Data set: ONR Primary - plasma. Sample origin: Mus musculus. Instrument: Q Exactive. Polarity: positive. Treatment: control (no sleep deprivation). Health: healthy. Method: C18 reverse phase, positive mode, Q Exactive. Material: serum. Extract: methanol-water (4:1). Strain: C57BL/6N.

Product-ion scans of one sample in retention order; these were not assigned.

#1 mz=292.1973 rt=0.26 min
m/z 60.0560 intensité 5
m/z 118.0861 intensité 100
m/z 140.0681 intensité 56
m/z 159.0276 intensité 6
m/z 175.1189 intensité 46
m/z 176.0407 intensité 8

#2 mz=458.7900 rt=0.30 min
m/z 80.9480 intensité 12
m/z 82.9450 intensité 5
m/z 96.9218 intensité 8
m/z 104.1068 intensité 5
m/z 135.0027 intensité 5
m/z 164.0293 intensité 17
m/z 164.9187 intensité 27
m/z 164.9306 intensité 12
m/z 165.0131 intensité 5
m/z 169.9857 intensité 100
m/z 191.0401 intensité 13
m/z 222.8786 intensité 8
m/z 224.8751 intensité 8
m/z 227.9444 intensité 8
m/z 244.8704 intensité 6
m/z 246.8679 intensité 5
m/z 280.0915 intensité 6
m/z 285.9029 intensité 17

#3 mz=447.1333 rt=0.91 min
m/z 52.9435 intensité 6
m/z 81.9852 intensité 7
m/z 130.0649 intensité 8
m/z 134.9816 intensité 8
m/z 208.8135 intensité 7
m/z 215.0485 intensité 11
m/z 261.0540 intensité 100
m/z 279.0641 intensité 8
m/z 284.0720 intensité 11
m/z 313.1288 intensité 8
m/z 316.0614 intensité 8
m/z 380.3581 intensité 8
m/z 435.8333 intensité 8

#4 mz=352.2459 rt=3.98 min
m/z 81.8935 intensité 4
m/z 178.9206 intensité 4
m/z 320.1199 intensité 3
m/z 334.2021 intensité 4
m/z 352.2498 intensité 100

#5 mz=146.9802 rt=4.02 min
m/z 64.9276 intensité 25
m/z 105.0698 intensité 4
m/z 105.9536 intensité 11
m/z 119.0854 intensité 4
m/z 123.9643 intensité 100
m/z 124.0149 intensité 13
m/z 129.0698 intensité 5
m/z 146.9803 intensité 24

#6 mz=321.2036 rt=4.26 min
m/z 67.0545 intensité 3
m/z 84.0430 intensité 3
m/z 84.9601 intensité 4
m/z 95.0686 intensité 3
m/z 213.1168 intensité 4
m/z 218.9053 intensité 2
m/z 257.1053 intensité 30
m/z 275.1171 intensité 6
m/z 280.1214 intensité 5
m/z 288.1950 intensité 3
m/z 304.2264 intensité 5
m/z 321.2008 intensité 100

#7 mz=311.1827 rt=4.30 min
m/z 67.0547 intensité 5
m/z 71.0861 intensité 5
m/z 81.0699 intensité 5
m/z 84.9597 intensité 6
m/z 93.0696 intensité 5
m/z 95.0854 intensité 6
m/z 105.0690 intensité 5
m/z 107.0856 intensité 4
m/z 123.1172 intensité 4
m/z 133.1005 intensité 5
m/z 156.0118 intensité 7
m/z 156.0768 intensité 5
m/z 223.1300 intensité 4
m/z 223.8304 intensité 5
m/z 275.1994 intensité 5
m/z 288.9279 intensité 8
m/z 289.0584 intensité 5
m/z 311.1829 intensité 100

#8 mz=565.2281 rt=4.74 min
m/z 148.0752 intensité 11
m/z 162.0921 intensité 13
m/z 164.0944 intensité 23
m/z 172.0760 intensité 26
m/z 190.0872 intensité 11
m/z 207.1125 intensité 46
m/z 229.0969 intensité 14
m/z 231.1125 intensité 10
m/z 257.0904 intensité 10
m/z 299.1013 intensité 8
m/z 313.1182 intensité 36
m/z 317.1143 intensité 7
m/z 341.1132 intensité 100
m/z 343.1288 intensité 7
m/z 359.1240 intensité 86
m/z 360.1291 intensité 7
m/z 467.2122 intensité 9
m/z 511.1995 intensité 28

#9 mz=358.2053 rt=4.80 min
m/z 317.1782 intensité 65
m/z 335.1895 intensité 100
m/z 353.1988 intensité 6
m/z 358.2029 intensité 31

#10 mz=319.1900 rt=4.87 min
m/z 63.0500 intensité 2
m/z 81.0697 intensité 2
m/z 109.1016 intensité 3
m/z 121.1013 intensité 3
m/z 137.0594 intensité 2
m/z 248.9851 intensité 3
m/z 254.8436 intensité 3
m/z 272.8544 intensité 3
m/z 279.1548 intensité 3
m/z 301.2162 intensité 4
m/z 319.1880 intensité 100

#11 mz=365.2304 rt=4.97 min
m/z 93.0209 intensité 5
m/z 142.0769 intensité 5
m/z 365.2308 intensité 100

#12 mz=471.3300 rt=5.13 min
m/z 59.0494 intensité 4
m/z 152.1770 intensité 4
m/z 161.0591 intensité 5
m/z 471.3304 intensité 100

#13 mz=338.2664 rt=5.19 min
m/z 84.9598 intensité 15
m/z 85.8975 intensité 6
m/z 196.7997 intensité 6
m/z 338.2708 intensité 100

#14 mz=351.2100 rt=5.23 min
m/z 71.0491 intensité 1
m/z 96.0980 intensité 2
m/z 109.1504 intensité 2
m/z 277.1773 intensité 2
m/z 300.2318 intensité 4
m/z 301.2339 intensité 2
m/z 318.2425 intensité 8
m/z 319.2458 intensité 3
m/z 332.2207 intensité 3
m/z 332.2580 intensité 31
m/z 333.2047 intensité 9
m/z 333.2608 intensité 9
m/z 351.2141 intensité 100

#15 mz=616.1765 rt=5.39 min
m/z 498.1506 intensité 15
m/z 557.1636 intensité 55
m/z 558.1658 intensité 10
m/z 616.1765 intensité 100

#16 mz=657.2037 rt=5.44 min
m/z 498.1504 intensité 5
m/z 557.1636 intensité 36
m/z 558.1655 intensité 6
m/z 616.1768 intensité 100
m/z 617.1795 intensité 17

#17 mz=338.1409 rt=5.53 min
m/z 81.0700 intensité 5
m/z 84.9597 intensité 13
m/z 295.0974 intensité 8
m/z 297.1136 intensité 80
m/z 298.1161 intensité 4
m/z 305.2225 intensité 4
m/z 305.2573 intensité 4
m/z 315.1250 intensité 100
m/z 329.1377 intensité 5
m/z 338.1408 intensité 48

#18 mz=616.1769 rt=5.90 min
m/z 313.2743 intensité 4
m/z 498.1498 intensité 10
m/z 557.1638 intensité 50
m/z 558.1650 intensité 6
m/z 616.1768 intensité 100

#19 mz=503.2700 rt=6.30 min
m/z 86.0964 intensité 6
m/z 467.2978 intensité 100
m/z 468.2996 intensité 13
m/z 503.2688 intensité 11

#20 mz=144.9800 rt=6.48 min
m/z 62.9294 intensité 23
m/z 103.9555 intensité 13
m/z 121.9661 intensité 100
m/z 122.0191 intensité 5
m/z 144.9821 intensité 22

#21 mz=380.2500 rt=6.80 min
m/z 81.0700 intensité 6
m/z 95.0855 intensité 5
m/z 227.0829 intensité 13
m/z 264.2682 intensité 7
m/z 283.1436 intensité 6
m/z 321.2087 intensité 38
m/z 335.1907 intensité 4
m/z 339.1821 intensité 6
m/z 339.2205 intensité 100
m/z 340.2232 intensité 5
m/z 357.2310 intensité 39
m/z 362.2355 intensité 7
m/z 380.2467 intensité 35

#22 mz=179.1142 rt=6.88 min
m/z 56.9653 intensité 100
m/z 97.9913 intensité 51
m/z 113.9637 intensité 5
m/z 116.0019 intensité 17
m/z 139.0179 intensité 9

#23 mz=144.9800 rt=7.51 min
m/z 62.9294 intensité 24
m/z 103.9555 intensité 19
m/z 121.9661 intensité 100
m/z 144.9820 intensité 16

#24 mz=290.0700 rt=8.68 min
m/z 121.9660 intensité 14
m/z 125.9973 intensité 18
m/z 139.9227 intensité 6
m/z 149.0135 intensité 6
m/z 150.9922 intensité 4
m/z 151.1230 intensité 7
m/z 163.0175 intensité 12
m/z 166.9707 intensité 6
m/z 222.0013 intensité 5
m/z 265.0428 intensité 34
m/z 267.0582 intensité 100
m/z 281.0735 intensité 4
m/z 290.0743 intensité 52

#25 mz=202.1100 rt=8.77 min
m/z 70.9422 intensité 8
m/z 111.9683 intensité 100
m/z 119.9573 intensité 23
m/z 129.9787 intensité 24
m/z 137.9675 intensité 9
m/z 152.9947 intensité 24
m/z 161.0820 intensité 10
m/z 202.1114 intensité 24

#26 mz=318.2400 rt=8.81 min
m/z 73.0862 intensité 5
m/z 93.0698 intensité 6
m/z 95.0854 intensité 9
m/z 135.9265 intensité 10
m/z 253.8622 intensité 13
m/z 261.9243 intensité 6
m/z 271.8716 intensité 7
m/z 275.2153 intensité 7
m/z 295.0897 intensité 12
m/z 318.2407 intensité 100

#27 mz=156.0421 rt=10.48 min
m/z 74.0967 intensité 15
m/z 74.9378 intensité 20
m/z 91.0006 intensité 9
m/z 92.9478 intensité 4
m/z 114.0165 intensité 12
m/z 114.9800 intensité 3
m/z 115.9641 intensité 72
m/z 130.0627 intensité 12
m/z 132.9906 intensité 7
m/z 133.9745 intensité 13
m/z 156.0421 intensité 100

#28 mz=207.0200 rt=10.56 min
m/z 115.9641 intensité 100
m/z 116.9725 intensité 4
m/z 133.9746 intensité 21
m/z 156.9906 intensité 21
m/z 165.9908 intensité 7
m/z 184.0015 intensité 9
m/z 207.0176 intensité 6

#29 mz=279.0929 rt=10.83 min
m/z 55.0548 intensité 6
m/z 83.9127 intensité 5
m/z 98.9069 intensité 6
m/z 115.9641 intensité 9
m/z 117.9594 intensité 13
m/z 214.9975 intensité 6
m/z 219.0570 intensité 13
m/z 279.0931 intensité 100

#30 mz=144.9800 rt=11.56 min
m/z 62.9294 intensité 22
m/z 103.9555 intensité 19
m/z 121.9661 intensité 100
m/z 144.9821 intensité 18

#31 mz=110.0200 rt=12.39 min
m/z 77.9989 intensité 21
m/z 87.0041 intensité 100
m/z 88.0042 intensité 6
m/z 94.0119 intensité 9
m/z 96.0093 intensité 5
m/z 110.0200 intensité 8
